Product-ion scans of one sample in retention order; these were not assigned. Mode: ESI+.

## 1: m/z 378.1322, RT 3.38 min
30-100%	231.078	178.071	162.019	157.110	153.062	130.047	103.021	87.025	81.035	71.047

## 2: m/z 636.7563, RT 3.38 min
30-100%	636.756
10-30%	444.863	385.994
0-10%	602.605	593.874	545.448	533.729	470.248	384.239	340.785

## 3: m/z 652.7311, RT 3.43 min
30-100%	584.646	545.812	136.063
10-30%	553.730	521.505	460.135	443.126
0-10%	584.715	489.093	136.115

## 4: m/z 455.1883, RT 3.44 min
30-100%	455.188	396.847	308.860	244.939	224.112	204.950	136.033	97.026	69.035
10-30%	295.801

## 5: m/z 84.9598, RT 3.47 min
30-100%	60.987	60.930
10-30%	61.004
0-10%	60.952

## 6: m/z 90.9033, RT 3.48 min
30-100%	65.038	60.987
10-30%	72.937
0-10%	65.082	65.070	61.012

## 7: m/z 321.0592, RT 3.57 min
30-100%	256.870	189.060	178.068	72.080
10-30%	259.267	253.769	164.057	149.904	136.061	82.943

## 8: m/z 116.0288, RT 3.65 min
30-100%	75.002
10-30%	103.052	77.038	72.987	72.082	70.064	65.038
0-10%	90.901	74.931	72.937

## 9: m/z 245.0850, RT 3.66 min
30-100%	215.087	195.974	188.904	183.844	144.101	125.985	118.923	84.958
10-30%	186.908	156.865

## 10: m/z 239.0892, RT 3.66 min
30-100%	199.927	151.924	149.087	136.157	74.930
10-30%	225.917	222.915	193.853	160.913
0-10%	74.966

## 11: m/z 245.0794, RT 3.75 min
30-100%	204.893	188.938	178.898	156.868	144.915
10-30%	236.787	186.194	185.105	166.087	69.079

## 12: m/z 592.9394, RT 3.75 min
30-100%	560.910	445.872	136.061
10-30%	561.268	446.882	428.924	330.967	81.066
0-10%	462.872	81.078

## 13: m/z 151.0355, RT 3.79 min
30-100%	107.958	68.982	66.018
10-30%	110.971	110.008	69.983	68.932
0-10%	106.064	104.957	68.015

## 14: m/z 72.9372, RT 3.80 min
30-100%	73.191

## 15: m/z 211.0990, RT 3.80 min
30-100%	195.021	155.081	152.981	138.963	126.953	123.961	98.974	96.961	84.958	72.045

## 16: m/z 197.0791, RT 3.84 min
30-100%	181.916	180.975	140.952	137.057	120.950	114.946	102.947	96.959	68.981
10-30%	152.952

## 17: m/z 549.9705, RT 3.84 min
30-100%	531.953	507.497	378.897	136.059	97.028
10-30%	514.726	504.783	496.857	350.833	113.022

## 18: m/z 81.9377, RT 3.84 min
30-100%	81.938	79.942	76.488
0-10%	76.521	63.194

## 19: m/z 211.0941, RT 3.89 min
30-100%	142.960	138.960	136.061	131.966	122.970	113.940	112.034	96.961	84.960
10-30%	131.946

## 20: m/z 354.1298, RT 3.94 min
30-100%	290.810	264.862	254.868	182.085	110.097	82.064	74.931	70.027
10-30%	233.083	80.946

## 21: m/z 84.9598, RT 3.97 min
30-100%	70.131	69.937
10-30%	69.989

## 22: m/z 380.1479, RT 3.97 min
30-100%	305.114	254.805	243.781	234.076	229.863	131.051	130.048	116.016	112.050
10-30%	146.027

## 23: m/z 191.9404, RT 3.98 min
30-100%	132.904	107.049
10-30%	175.917	150.088	133.065	122.968	109.924	100.964	98.948	82.956

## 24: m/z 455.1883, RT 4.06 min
30-100%	455.190	419.796	398.728	389.242	372.699	328.889	229.928
10-30%	356.065	333.902	287.900

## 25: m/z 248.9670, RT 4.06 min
30-100%	198.928	152.055	136.060	134.031	84.045	74.930
10-30%	212.262	182.936	168.903	97.028

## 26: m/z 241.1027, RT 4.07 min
30-100%	204.903	200.858	172.859	165.063	156.863	151.930	97.086	84.957	74.023
10-30%	196.899

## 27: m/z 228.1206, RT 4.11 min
30-100%	202.853	81.070
10-30%	212.947	156.887	140.044	113.963	112.971
0-10%	189.147	152.903	84.957

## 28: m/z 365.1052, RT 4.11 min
30-100%	365.105	282.820	164.055	136.057
10-30%	347.251	290.814	281.880	203.048	170.814
0-10%	282.889

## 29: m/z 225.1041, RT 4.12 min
30-100%	167.871	166.162	165.078	156.923	136.930	122.940	72.937
10-30%	210.114	156.948	70.986

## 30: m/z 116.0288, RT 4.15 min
30-100%	72.986	60.986
10-30%	76.925	76.019	75.002
0-10%	76.046	61.030

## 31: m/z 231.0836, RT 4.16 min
30-100%	190.945	182.934	173.931	171.871	128.946	125.956	86.095	84.962
10-30%	215.088	155.875

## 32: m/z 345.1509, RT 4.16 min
30-100%	287.803	270.841	269.800	259.805	170.114	158.912	136.061	90.063
10-30%	283.879	264.872

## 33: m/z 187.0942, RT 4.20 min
30-100%	146.895	136.928	127.922	124.006	104.953	101.967	100.989	100.957	86.940	70.029

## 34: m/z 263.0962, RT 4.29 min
30-100%	263.099	215.867	213.942	191.941
10-30%	247.132	213.142	178.022	152.001	99.094
0-10%	178.208

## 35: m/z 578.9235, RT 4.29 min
30-100%	136.061
10-30%	513.688	499.767	446.876	422.181	189.894	97.027
0-10%	447.889	445.921	314.266

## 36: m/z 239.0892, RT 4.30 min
30-100%	239.088	127.953	84.958	74.930	66.016
10-30%	120.952

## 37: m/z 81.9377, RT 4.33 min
30-100%	81.938	72.937
0-10%	73.006	72.982	72.968

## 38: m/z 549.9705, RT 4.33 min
30-100%	533.738	531.957	136.059
10-30%	483.308	478.975	478.688	451.988	361.158	282.874	233.202

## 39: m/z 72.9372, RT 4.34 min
30-100%	60.974

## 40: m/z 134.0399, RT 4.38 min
30-100%	92.900	75.001	64.935
10-30%	86.095
0-10%	92.932	75.039

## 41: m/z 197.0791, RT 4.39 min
30-100%	180.918	176.882	155.085	153.067	138.962	120.952	117.933	98.950	96.960	86.944

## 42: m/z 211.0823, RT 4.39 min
30-100%	152.978	145.984	133.910	122.969	107.057	97.992	84.957
10-30%	149.016	96.959	70.065

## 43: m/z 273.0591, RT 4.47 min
30-100%	206.979	159.027	136.076	120.045	96.972
10-30%	238.879
0-10%	191.151	159.061	120.092	120.076

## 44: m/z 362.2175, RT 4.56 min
30-100%	362.219	344.856	326.871	244.112	232.084	140.142	137.029	136.061	86.097	85.065

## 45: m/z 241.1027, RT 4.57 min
30-100%	201.852	197.080	186.064	172.861	136.059	125.973	92.965	84.961
10-30%	98.937	72.891

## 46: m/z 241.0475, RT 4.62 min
30-100%	225.109	199.071	108.043	96.961	89.022	74.929
10-30%	178.925	174.874	140.971
0-10%	178.942

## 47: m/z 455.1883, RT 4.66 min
30-100%	455.184	404.259	383.764
10-30%	412.847	350.766	334.841
0-10%	400.468	277.948	243.050	97.896

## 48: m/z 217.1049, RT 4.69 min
30-100%	217.103	198.930	144.907	96.958	83.049
10-30%	177.004	165.974	136.917	130.961	99.044

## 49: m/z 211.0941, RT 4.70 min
30-100%	170.920	152.978	138.961	122.970	110.974	105.031	96.960	84.958
10-30%	158.054	152.079

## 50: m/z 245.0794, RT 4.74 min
30-100%	242.795	229.092	227.924	204.886	198.930	172.858	159.923	74.931
10-30%	231.002	196.929

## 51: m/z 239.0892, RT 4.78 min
30-100%	180.918	177.108	142.906	136.057	126.981	122.097	84.958
10-30%	153.909
0-10%	158.124	142.960

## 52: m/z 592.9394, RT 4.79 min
30-100%	575.911	561.915	561.677	560.910	477.684	474.758	467.198	446.877	137.059	136.060

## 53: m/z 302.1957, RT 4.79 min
30-100%	226.824	172.987	136.059	102.090
10-30%	245.037	225.844	219.861	171.953	160.910	102.109

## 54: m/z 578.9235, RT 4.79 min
30-100%	562.690	560.915	475.879	472.877	471.658	393.744	374.749	249.084	152.055	136.064

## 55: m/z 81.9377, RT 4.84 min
30-100%	81.938	70.940
0-10%	67.168

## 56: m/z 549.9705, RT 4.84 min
30-100%	462.344	461.758	433.223	152.054	137.058	136.062
10-30%	513.926	511.596	494.295	461.777

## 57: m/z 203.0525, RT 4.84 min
30-100%	162.951	130.987	103.094	100.989	94.964	84.080
10-30%	161.996	125.104	122.007	103.120

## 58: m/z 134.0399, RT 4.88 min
30-100%	118.920	92.901	72.986	60.987
10-30%	86.019	80.049	62.957
0-10%	102.141	67.028

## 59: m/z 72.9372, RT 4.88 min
30-100%	62.447

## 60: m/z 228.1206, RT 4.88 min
30-100%	97.967
10-30%	155.858	96.959	84.958
0-10%	157.135	96.989	70.062

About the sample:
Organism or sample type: Homo sapiens
Instrument: 6540 Q-TOF LC/MS
Material: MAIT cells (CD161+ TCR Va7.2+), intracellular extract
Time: 16 h
Treatment: IL-12/IL-18 cytokines
Project: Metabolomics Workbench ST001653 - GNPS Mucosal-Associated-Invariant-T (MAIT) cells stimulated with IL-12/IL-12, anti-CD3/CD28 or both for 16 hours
